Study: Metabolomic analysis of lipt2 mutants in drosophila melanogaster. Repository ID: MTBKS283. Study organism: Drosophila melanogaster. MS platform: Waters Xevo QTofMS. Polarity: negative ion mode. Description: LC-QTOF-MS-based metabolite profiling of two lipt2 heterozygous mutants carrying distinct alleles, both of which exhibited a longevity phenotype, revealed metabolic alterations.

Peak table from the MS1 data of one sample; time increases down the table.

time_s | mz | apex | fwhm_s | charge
504 | 482.958 | 5.8e1 | 7 | 1
504 | 260.873 | 2.1e1 | 4 | -
504 | 238.889 | 1.4e2 | 7 | -
508 | 188.972 | 1.5e1 | 11 | -
510 | 521.981 | 9.8e1 | 6 | -
512 | 506.972 | 2.3e1 | 5 | -
513 | 142.977 | 2.4e1 | 10 | -
515 | 142.019 | 1.7e1 | 14 | -
523 | 202.987 | 4.4e1 | 44 | -
523 | 142.975 | 2.0e1 | 7 | -
525 | 142.979 | 2.2e1 | 11 | -
531 | 603.954 | 5.1e1 | 12 | -
532 | 313.211 | 3.5e1 | 5 | -
532 | 527.969 | 1.7e2 | 13 | -
532 | 119.035 | 3.9e1 | 37 | -
533 | 506.382 | 1.8e2 | 6 | -
533 | 426.020 | 1.2e2 | 8 | 1
533 | 544.944 | 1.7e1 | 6 | -
534 | 505.986 | 4.0e3 | 8 | 1
535 | 508.987 | 4.1e1 | 7 | -
538 | 217.000 | 3.9e1 | 4 | -
541 | 618.930 | 3.3e1 | 7 | -
541 | 532.440 | 1.9e1 | 4 | -
542 | 558.904 | 1.8e1 | 13 | -
542 | 558.894 | 2.2e1 | 6 | -
544 | 203.127 | 5.7e1 | 5 | -
550 | 142.018 | 2.4e1 | 10 | -
553 | 142.022 | 1.9e1 | 12 | -
556 | 156.990 | 8.0e1 | 39 | -
558 | 142.976 | 2.1e1 | 20 | -
563 | 202.986 | 4.3e1 | 39 | -
564 | 170.077 | 2.1e1 | 4 | -
565 | 202.990 | 4.7e1 | 6 | -
565 | 119.034 | 4.4e1 | 58 | -
567 | 142.022 | 1.5e1 | 4 | -
573 | 709.766 | 3.0e1 | 4 | 2
573 | 142.019 | 1.9e1 | 15 | -
574 | 142.977 | 2.7e1 | 9 | -
575 | 135.043 | 4.2e1 | 6 | -
577 | 112.984 | 3.6e1 | 6 | -
585 | 156.991 | 7.6e1 | 12 | -
588 | 217.001 | 1.3e2 | 20 | -
588 | 209.080 | 4.1e1 | 6 | -
588 | 142.022 | 1.6e1 | 8 | -
591 | 188.973 | 1.5e1 | 19 | -
593 | 156.991 | 7.2e1 | 7 | -
598 | 202.989 | 4.7e1 | 6 | -
600 | 217.003 | 1.2e2 | 144 | -
606 | 119.036 | 3.1e1 | 3 | -
606 | 142.021 | 2.4e1 | 8 | -
609 | 784.148 | 3.4e1 | 5 | -
618 | 119.032 | 3.9e1 | 15 | -
619 | 142.974 | 2.8e1 | 10 | -
621 | 209.082 | 2.5e1 | 7 | -
624 | 230.139 | 1.8e1 | 4 | -
627 | 142.974 | 2.5e1 | 8 | -
632 | 202.989 | 4.1e1 | 6 | -
632 | 186.113 | 2.7e1 | 8 | -
633 | 171.103 | 2.0e1 | 6 | -
633 | 202.986 | 5.1e1 | 27 | -
636 | 142.974 | 3.2e1 | 25 | -
642 | 766.112 | 2.7e1 | 5 | -
643 | 535.077 | 5.2e1 | 4 | 2
645 | 202.989 | 4.5e1 | 8 | -
658 | 202.990 | 2.9e1 | 6 | -
658 | 142.020 | 2.0e1 | 26 | -
660 | 168.989 | 1.0e2 | 6 | -
660 | 202.985 | 2.8e1 | 11 | -
661 | 212.976 | 6.8e1 | 6 | -
665 | 142.021 | 2.0e1 | 7 | -
669 | 142.972 | 2.3e1 | 15 | -
670 | 341.110 | 2.7e1 | 4 | -
671 | 397.309 | 2.3e1 | 8 | -
672 | 383.297 | 2.2e1 | 7 | -
672 | 433.161 | 1.9e1 | 5 | -
675 | 808.121 | 3.6e1 | 4 | -
678 | 887.403 | 4.9e1 | 5 | 2
682 | 159.102 | 2.3e2 | 4 | -
687 | 202.986 | 2.5e1 | 8 | -
689 | 142.022 | 1.8e1 | 15 | -
693 | 142.975 | 3.6e1 | 45 | -
693 | 201.114 | 2.4e1 | 5 | -
693 | 156.990 | 8.3e1 | 81 | -
708 | 202.983 | 1.9e1 | 5 | -
710 | 822.135 | 3.9e1 | 4 | -
710 | 153.055 | 2.0e1 | 6 | -
711 | 156.100 | 2.5e1 | 6 | -
712 | 288.183 | 2.7e1 | 6 | -
712 | 156.103 | 2.0e1 | 7 | -
714 | 142.020 | 2.1e1 | 4 | -
717 | 128.957 | 1.6e1 | 15 | -
737 | 415.160 | 1.6e2 | 5 | 1
737 | 401.145 | 1.5e2 | 5 | -
737 | 391.116 | 4.8e1 | 5 | -
740 | 217.003 | 3.7e1 | 26 | -
745 | 156.990 | 8.9e1 | 89 | -
747 | 128.958 | 1.6e1 | 15 | -
750 | 142.021 | 3.0e1 | 31 | -
752 | 129.091 | 2.8e1 | 4 | -
753 | 142.974 | 3.2e1 | 16 | -
759 | 142.019 | 2.1e1 | 4 | -
762 | 226.144 | 1.3e2 | 4 | -
762 | 73.028 | 4.6e1 | 4 | -
763 | 273.056 | 1.2e2 | 6 | -
763 | 242.136 | 2.7e1 | 6 | -
763 | 274.170 | 1.9e1 | 4 | -
763 | 156.100 | 1.9e1 | 6 | -
765 | 142.976 | 3.0e1 | 16 | -
767 | 200.127 | 3.6e1 | 6 | -
768 | 435.110 | 1.1e2 | 6 | -
768 | 217.002 | 2.3e1 | 9 | -
768 | 436.106 | 1.8e1 | 4 | -
772 | 119.034 | 6.0e1 | 202 | -
775 | 142.019 | 2.5e1 | 24 | -
777 | 142.974 | 3.4e1 | 27 | -
778 | 475.199 | 2.6e1 | 4 | -
779 | 383.160 | 2.2e1 | 4 | -
780 | 185.117 | 7.4e1 | 4 | -
780 | 217.002 | 1.9e1 | 18 | -
783 | 209.083 | 2.0e1 | 4 | -
787 | 96.968 | 2.8e1 | 6 | -
787 | 142.021 | 2.8e1 | 10 | -
788 | 267.100 | 1.5e2 | 4 | 1
792 | 156.990 | 8.5e1 | 53 | -
794 | 128.960 | 1.8e1 | 4 | -
796 | 142.018 | 2.8e1 | 17 | -
801 | 143.108 | 7.4e1 | 6 | -
801 | 142.975 | 3.7e1 | 19 | -
801 | 208.101 | 2.9e1 | 5 | -
803 | 217.006 | 1.6e1 | 6 | -
805 | 253.147 | 3.4e1 | 6 | -
810 | 177.092 | 2.2e1 | 6 | -
811 | 128.961 | 1.9e1 | 11 | -
818 | 119.035 | 5.2e1 | 28 | -
821 | 142.973 | 4.1e1 | 10 | -
822 | 182.989 | 2.3e1 | 20 | -
824 | 187.133 | 1.6e3 | 4 | 1
824 | 143.106 | 5.9e1 | 7 | -
824 | 255.122 | 4.4e1 | 4 | -
829 | 193.086 | 1.6e3 | 4 | 1
833 | 141.016 | 4.6e2 | 314 | -
833 | 239.060 | 1.7e2 | 4 | -
833 | 156.992 | 6.6e1 | 8 | -
834 | 387.194 | 4.1e1 | 6 | -
836 | 373.262 | 3.2e2 | 4 | 1
836 | 397.307 | 2.9e2 | 6 | 1
836 | 182.985 | 3.9e1 | 7 | -
836 | 337.285 | 1.8e1 | 6 | -
837 | 228.161 | 2.2e1 | 6 | -
838 | 383.290 | 2.6e2 | 6 | 1
838 | 329.230 | 6.6e1 | 5 | -
840 | 297.218 | 5.3e1 | 4 | -
840 | 142.976 | 2.3e1 | 6 | -
841 | 362.968 | 2.8e1 | 6 | -
843 | 119.035 | 5.1e1 | 44 | -
843 | 375.270 | 2.0e1 | 6 | -
845 | 473.217 | 6.0e1 | 3 | -
847 | 213.149 | 3.4e2 | 3 | 1
847 | 182.988 | 4.8e1 | 41 | -
847 | 329.232 | 5.3e1 | 3 | -
848 | 449.152 | 3.3e2 | 6 | -
849 | 326.194 | 1.0e2 | 5 | 1
849 | 418.310 | 2.0e1 | 4 | -
850 | 142.020 | 2.8e1 | 50 | -
850 | 473.217 | 4.8e2 | 4 | 1
850 | 459.202 | 2.2e2 | 5 | 1
850 | 368.977 | 3.7e1 | 3 | -
850 | 565.069 | 3.0e1 | 6 | -
850 | 451.170 | 2.5e1 | 6 | -
851 | 142.977 | 1.7e1 | 8 | -
852 | 277.145 | 1.4e2 | 3 | -
852 | 450.153 | 8.2e1 | 4 | -
852 | 372.247 | 3.5e1 | 3 | -
852 | 373.263 | 2.5e1 | 7 | -
854 | 215.165 | 5.0e1 | 3 | -
854 | 311.218 | 2.9e1 | 3 | -
854 | 352.212 | 1.5e2 | 3 | -
855 | 328.210 | 5.3e3 | 4 | 1
855 | 657.434 | 9.9e2 | 2 | 1
855 | 418.971 | 9.3e1 | 3 | -
855 | 410.215 | 5.7e1 | 4 | -
855 | 432.188 | 4.3e1 | 4 | -
856 | 445.199 | 2.4e2 | 4 | 1
856 | 462.965 | 1.4e2 | 4 | -
856 | 315.203 | 8.4e1 | 3 | -
856 | 714.401 | 8.1e1 | 3 | -
857 | 421.154 | 4.2e2 | 4 | 1
857 | 171.139 | 2.5e2 | 5 | -
857 | 411.322 | 1.7e1 | 4 | -
858 | 313.081 | 1.3e2 | 2 | -
858 | 89.023 | 2.6e1 | 29 | -
859 | 335.209 | 8.5e1 | 4 | -
859 | 299.232 | 6.3e1 | 6 | -
860 | 354.227 | 2.0e3 | 4 | 1
860 | 422.215 | 5.0e1 | 3 | -
861 | 340.215 | 2.0e2 | 4 | -
861 | 269.211 | 4.8e1 | 7 | -
862 | 383.290 | 2.4e1 | 8 | -
864 | 265.147 | 1.9e2 | 3 | -
864 | 185.150 | 4.7e1 | 7 | -
